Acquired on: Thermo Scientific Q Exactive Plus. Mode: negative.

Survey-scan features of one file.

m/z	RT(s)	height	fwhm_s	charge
93.0630	733	1.8e5	2	-
468.2599	733	1.7e5	2	-
435.2388	733	1.7e5	3	-
548.2086	733	1.5e5	3	-
421.2600	733	1.5e5	29	1
375.1850	733	1.2e5	4	-
399.2754	733	1.1e5	14	-
599.3210	733	1.1e5	19	-
136.8632	733	1.1e5	15	-
425.2546	733	9.5e4	5	-
469.2611	733	8.8e4	6	-
857.6639	734	9.7e5	3	-
90.7310	734	9.6e5	3	-
483.2967	734	5.9e5	5	-
479.3015	734	5.2e5	3	1
327.0510	734	4.6e5	3	-
507.2050	734	4.2e5	5	1
593.1298	734	3.8e5	2	-
491.3018	734	3.6e5	6	-
439.2707	734	3.6e5	16	1
851.5937	734	3.5e5	3	1
113.3228	734	3.4e5	3	-
525.2167	734	3.0e5	3	-
84.0077	734	2.4e5	5	-
873.6576	734	2.4e5	3	-
101.8214	734	2.3e5	3	-
599.2511	734	2.2e5	3	-
117.9287	734	2.1e5	110	-
454.2625	734	2.0e5	5	-
441.1952	734	1.8e5	3	-
495.2426	734	1.8e5	3	-
369.2285	734	1.8e5	7	-
507.2965	734	1.7e5	6	-
481.2805	734	1.7e5	11	1
497.3118	734	1.6e5	4	-
377.1978	734	1.6e5	4	-
525.3073	734	1.5e5	5	-
869.5350	734	1.2e5	3	-
408.1516	734	1.1e5	3	-
459.2969	734	9.4e4	19	-
479.2648	734	9.2e4	5	-
449.3274	735	8.3e5	4	1
377.2334	735	2.6e5	5	1
915.5458	735	2.2e5	4	1
325.2020	735	1.4e5	14	-
495.2970	735	1.1e5	5	-
553.2105	735	4.2e5	6	1
555.3546	735	1.3e5	22	-
379.2129	735	1.0e5	8	-
416.1982	736	3.3e5	3	-
514.2782	736	1.8e5	5	1
443.0983	736	1.5e5	3	-
543.2556	736	1.3e5	6	-
637.1561	737	7.2e5	3	1
285.2072	737	5.8e5	3	-
619.2776	737	2.2e5	5	-
101.9808	737	1.5e5	3	-
475.3429	737	1.4e5	6	-
431.1712	738	1.8e5	3	-
279.1584	738	1.3e5	3	-
382.2059	738	1.1e5	7	-
515.2689	738	8.9e5	3	1
465.3045	738	6.3e5	34	-
315.2540	738	5.8e5	3	-
557.3152	738	5.2e5	10	1
269.1761	738	4.7e5	4	1
821.5793	738	3.6e5	3	1
521.3488	738	2.6e5	19	-
537.3436	738	2.4e5	10	1
827.6638	738	2.1e5	2	-
519.3331	738	1.4e5	41	-
1000.6484	738	1.3e5	2	-
381.2286	738	1.3e5	5	-
541.3760	738	1.3e5	12	-
447.3122	738	1.2e5	3	-
461.2545	738	1.0e5	5	-
553.3592	738	1.0e5	4	-
415.2703	738	9.5e4	9	-
367.2493	738	9.2e4	7	-
571.2949	739	7.4e5	3	1
537.3256	739	7.4e5	5	1
537.2160	739	7.0e5	5	1
427.2617	739	6.6e5	3	-
983.6498	739	5.8e5	3	1
529.2844	739	5.6e5	3	1
87.0652	739	5.4e5	3	-
539.3595	739	3.4e5	13	1
514.3387	739	3.3e5	4	1
423.2755	739	3.3e5	13	-
187.9420	739	2.8e5	5	-
469.3175	739	2.7e5	18	1
97.4391	739	2.5e5	5	-
476.2625	739	2.5e5	2	-
109.3240	739	2.3e5	3	-
841.6686	739	2.3e5	3	-
429.2590	739	2.3e5	2	-
536.3595	739	2.1e5	6	1
487.3181	739	2.0e5	2	-
883.5541	739	2.0e5	3	-
465.2861	739	2.0e5	22	1
485.3125	739	1.9e5	14	1
513.3450	739	1.8e5	8	-
578.2180	739	1.7e5	3	-
437.5908	739	1.6e5	4	-
463.2706	739	1.5e5	22	-
484.2997	739	1.4e5	11	-
510.3156	739	1.2e5	17	-
243.1603	739	1.2e5	5	-
232.9316	739	1.2e5	10	-
468.3052	739	1.1e5	18	-
489.2859	739	1.1e5	19	-
527.2607	739	1.0e5	5	-
447.2758	739	9.7e4	19	-
495.3331	740	9.0e5	13	1
385.3075	740	4.4e5	3	-
727.1876	740	3.9e5	2	1
511.3098	740	2.6e5	4	1
353.0830	740	2.2e5	4	-
509.2936	740	2.2e5	3	1
450.3302	740	2.2e5	3	-
410.2009	740	1.6e5	6	-
417.2649	740	1.4e5	4	-
371.2441	740	1.1e5	10	-
433.2597	740	1.1e5	6	-
327.2179	741	6.5e5	3	1
357.0618	741	5.6e5	3	-
360.2757	741	4.7e5	4	-
571.0857	741	3.1e5	3	-
605.2029	741	9.1e4	5	-
523.3283	742	2.4e5	4	1
583.2929	742	1.2e5	5	-
497.2948	743	8.5e5	9	1
477.3224	743	4.3e5	3	1
1107.6519	743	1.5e5	3	1
1185.4805	744	7.3e5	3	1
379.0763	744	5.3e5	3	1
201.1498	744	5.0e5	3	-
637.1566	744	3.4e5	3	-
378.1923	744	2.6e5	3	-
661.1176	744	2.4e5	3	-
464.0927	744	2.1e5	3	-
442.0723	744	1.7e5	3	-
356.1718	744	1.4e5	3	1
693.0548	744	9.8e4	3	-
419.2445	744	9.4e4	20	-
627.2954	744	6.8e5	4	1
691.2437	744	5.6e5	5	1
509.3120	744	4.0e5	18	-
637.3242	744	3.9e5	4	1
447.0834	744	3.0e5	3	-
589.3038	744	1.9e5	9	1
479.3021	744	1.7e5	4	-
147.8313	744	1.2e5	4	-
559.3305	744	1.1e5	3	-
429.2318	744	9.9e4	4	-
533.3485	745	7.5e5	3	1
487.3429	745	4.6e5	3	1
132.8679	745	4.2e5	49	-
1043.7097	745	2.8e5	4	1
377.2000	745	1.2e5	4	-
443.0886	746	8.2e5	3	1
511.3279	746	5.5e5	22	1
727.1876	746	5.2e5	3	-
506.0845	746	4.8e5	3	-
771.2366	746	3.0e5	5	1
495.2792	746	2.3e5	7	1
1035.4121	746	1.9e5	2	-
528.1052	746	1.8e5	3	-
991.3830	746	1.8e5	3	1
698.3171	746	1.6e5	6	1
511.2740	746	1.6e5	4	-
700.1518	746	1.5e5	2	-
722.1719	746	1.4e5	2	-
681.2881	746	1.2e5	6	1
385.2597	746	1.2e5	5	-
411.2155	746	3.2e5	3	-
815.2637	746	2.9e5	3	-
859.3163	746	2.7e5	3	1
903.3451	746	2.7e5	2	-
463.3067	746	2.1e5	5	1
947.3561	746	2.0e5	3	-
329.2335	746	1.9e5	4	-
387.2755	746	1.4e5	4	-
287.2230	746	1.2e5	7	-
520.3649	746	1.1e5	3	-
523.3094	746	1.0e5	7	1
651.1349	746	9.5e4	3	-
513.2897	747	5.0e5	3	1
373.1636	747	2.6e5	2	-
524.3512	747	2.3e5	4	-
191.1080	747	2.1e5	3	-
507.2788	747	1.8e5	3	-
402.2862	747	1.5e5	2	-
417.0958	748	8.9e5	3	1
319.1918	748	3.1e5	2	-
465.3223	748	3.0e5	4	1
507.3331	748	2.1e5	8	1
355.2970	748	2.1e5	2	-
379.2492	748	1.2e5	27	-
480.0913	748	1.2e5	3	-
611.3801	748	1.1e5	4	-
567.3000	748	1.0e5	3	-
215.1655	749	9.5e5	3	-
441.2861	749	4.1e5	6	1
513.3260	749	3.7e5	6	1
187.8612	749	2.0e5	14	-
487.2375	749	1.9e5	3	-
162.8392	749	1.4e5	6	-
481.3175	750	8.3e5	4	1
506.3488	750	1.6e5	3	-
520.3278	750	9.1e4	3	-
349.2387	750	4.9e5	3	1
433.2598	750	3.3e5	3	1
395.2442	750	2.6e5	5	1
362.2915	751	9.2e5	3	1
327.0877	751	3.1e5	3	-
535.3283	751	2.0e5	6	1
399.3231	751	1.6e5	3	-
389.2697	752	5.6e5	3	1
447.3117	752	3.9e5	4	1
551.3051	752	1.6e5	5	1
102.9488	752	1.4e5	35	-
457.2577	752	1.4e5	3	1
345.2107	752	1.1e5	3	-
480.2368	753	3.6e5	3	1
421.0906	753	1.5e5	3	-
583.2566	753	2.2e5	3	-
495.2791	753	1.5e5	6	-
479.2476	753	4.0e5	4	1
155.8743	753	1.6e5	16	-
811.4207	753	1.2e5	4	1
146.9387	754	6.3e5	39	-
447.0836	754	2.4e5	4	-
533.3110	754	1.5e5	6	1
509.2579	754	1.1e5	4	-
443.0887	755	8.8e5	6	1
507.1017	755	5.1e5	3	1
459.2734	755	4.9e5	2	1
481.3539	755	3.5e5	3	1
511.0961	755	3.0e5	3	-
570.0967	755	2.0e5	3	-
361.1658	755	1.7e5	3	-
528.1053	755	1.6e5	5	-
501.3227	755	1.3e5	4	1
391.2855	756	8.8e5	5	1
425.1184	756	4.5e5	3	-
513.2896	756	2.7e5	5	1
506.0845	756	2.4e5	6	-
415.3181	756	2.0e5	3	1
436.2475	756	1.6e5	3	-
693.4220	756	1.3e5	2	-
476.3012	756	1.0e5	3	-
525.2169	756	9.5e4	4	-
457.2572	756	8.9e5	3	1
385.0931	756	7.2e5	3	1
479.3380	756	6.8e5	4	1
535.2004	756	5.3e5	3	1
287.2230	756	3.6e5	5	1
513.3259	756	3.0e5	3	1
449.2912	756	2.3e5	17	1
463.3069	756	1.9e5	4	1
511.2743	756	1.6e5	3	-
314.2421	756	1.1e5	3	-
407.2445	756	9.4e4	9	-
381.2650	756	9.2e4	19	-
420.2506	757	6.9e5	3	-
521.2582	757	2.2e5	5	1
134.8651	757	2.0e5	51	-
468.2369	757	1.6e5	3	-
343.1953	757	1.3e5	4	-
374.2447	757	1.3e5	3	-
343.2126	757	1.2e5	5	-
525.2448	757	1.1e5	3	-
603.1877	757	1.0e5	3	-
481.1081	758	6.6e5	4	1
474.2629	758	2.8e5	4	1
339.0876	758	1.9e5	2	-
491.3381	758	1.8e5	5	1
445.2958	758	9.2e4	7	-
467.2476	759	3.4e5	4	1
295.1917	759	9.6e4	9	-
425.1493	759	8.8e5	3	1
431.1843	759	6.5e5	3	1
464.1600	759	6.0e5	3	1
497.2947	759	5.4e5	5	1
361.1329	759	2.7e5	3	-
470.1953	759	2.4e5	3	-
442.1393	759	2.1e5	3	-
379.1440	759	1.1e5	3	-
504.0087	759	1.1e5	3	-
448.1745	759	1.0e5	3	-
617.2948	759	9.2e4	6	-
493.1368	759	9.2e4	3	-
195.1393	760	3.5e5	2	-
345.2108	760	3.1e5	6	-
307.1167	760	9.3e4	2	-
349.1659	761	4.6e5	5	1
481.2634	761	3.3e5	4	1
425.1185	762	5.2e5	2	1
384.2757	762	2.8e5	6	-
399.2753	762	1.0e5	6	-
464.1293	762	9.1e4	2	-
571.1142	762	2.7e5	3	-
721.3656	762	1.6e5	3	1
693.4221	763	1.6e5	2	1
395.1899	763	1.3e5	4	-
461.1017	763	1.2e5	2	-
566.1245	763	1.2e5	3	-
544.1038	763	1.1e5	2	-
575.1086	763	1.0e5	3	-
498.2136	763	9.0e5	3	1
387.1791	763	8.4e5	2	1
481.1080	763	5.0e5	3	1
84.9907	763	3.3e5	22	-
476.1928	763	2.8e5	3	-
271.1917	763	2.5e5	2	-
419.1163	763	2.3e5	3	-
287.2230	763	2.2e5	2	-
787.4201	763	1.9e5	4	1
129.9758	763	1.9e5	6	-
426.1900	763	1.8e5	2	-
404.2077	763	1.6e5	2	-
660.4175	763	1.6e5	2	1
257.1761	763	1.3e5	3	-
570.0968	763	1.2e5	5	-
505.3178	763	1.0e5	11	1
80.0118	763	1.0e5	7	-
321.2075	763	1.0e5	2	-
449.1738	764	9.5e5	3	1
84.0091	764	6.9e5	4	-
345.2106	764	3.5e5	3	-
511.0963	764	3.1e5	5	1
84.0077	764	2.6e5	4	-
511.3054	764	2.3e5	13	-
283.1917	764	1.9e5	3	-
497.1030	764	1.8e5	3	-
485.1027	764	1.7e5	3	-
550.1072	764	1.7e5	3	-
423.2870	764	1.6e5	2	1
401.2659	764	1.6e5	3	-
537.3440	764	1.6e5	14	1
534.3440	764	1.4e5	5	1
524.1138	764	1.1e5	3	-
425.2312	764	1.1e5	3	-
280.1247	764	1.0e5	33	2
554.1251	764	9.5e4	3	-
385.2791	764	9.3e4	4	-
363.2180	764	9.0e5	3	1
381.2261	764	7.6e5	3	1
376.2342	764	7.6e5	3	1
420.2370	764	4.2e5	3	-
349.2153	764	2.8e5	3	-
413.1635	764	1.9e5	3	1
285.2074	764	1.4e5	7	-
479.3742	764	1.2e5	5	1
627.4841	764	1.0e5	4	-
480.2143	764	9.1e4	4	-
489.1310	765	7.0e5	3	1
124.0016	765	6.0e5	16	-
481.3540	765	3.8e5	3	1
191.0076	765	2.7e5	18	-
168.9868	765	2.7e5	15	-
528.1418	765	2.4e5	2	-
549.2895	765	2.2e5	4	1
499.3104	765	1.9e5	5	1
293.1760	765	1.9e5	4	-
535.2739	765	1.8e5	4	1
506.1210	765	1.7e5	2	-
339.2546	765	1.2e5	3	-
345.0321	765	1.0e5	2	-
545.1210	766	5.1e5	3	1
438.2630	766	3.9e5	2	-
224.0931	766	2.1e5	3	-
446.2376	766	2.0e5	3	-
527.3414	766	1.3e5	4	-
360.2584	766	1.1e5	2	-
331.1918	767	4.1e5	7	-
309.2076	767	3.0e5	4	1
433.2599	767	2.5e5	4	1
265.2177	767	1.9e5	3	-
449.3281	767	1.9e5	5	1
829.2230	767	1.8e5	4	1
393.2499	767	1.4e5	3	-
447.3119	767	9.2e5	4	1
407.3281	767	8.3e5	2	1
215.1654	767	6.3e5	3	1
493.3176	767	5.8e5	5	1
341.1033	767	3.2e5	2	-
417.2650	767	3.2e5	3	1
445.2962	767	2.5e5	3	1
763.1506	767	1.7e5	3	-
635.1263	767	1.7e5	2	-
269.1761	767	1.4e5	3	-
443.0889	767	9.8e4	5	-
410.2009	768	1.1e5	2	-
573.1816	769	9.5e4	4	1
621.4010	769	8.8e4	2	-
351.2544	769	1.6e5	2	-
467.3379	769	1.4e5	2	1
525.3259	770	1.7e5	5	1
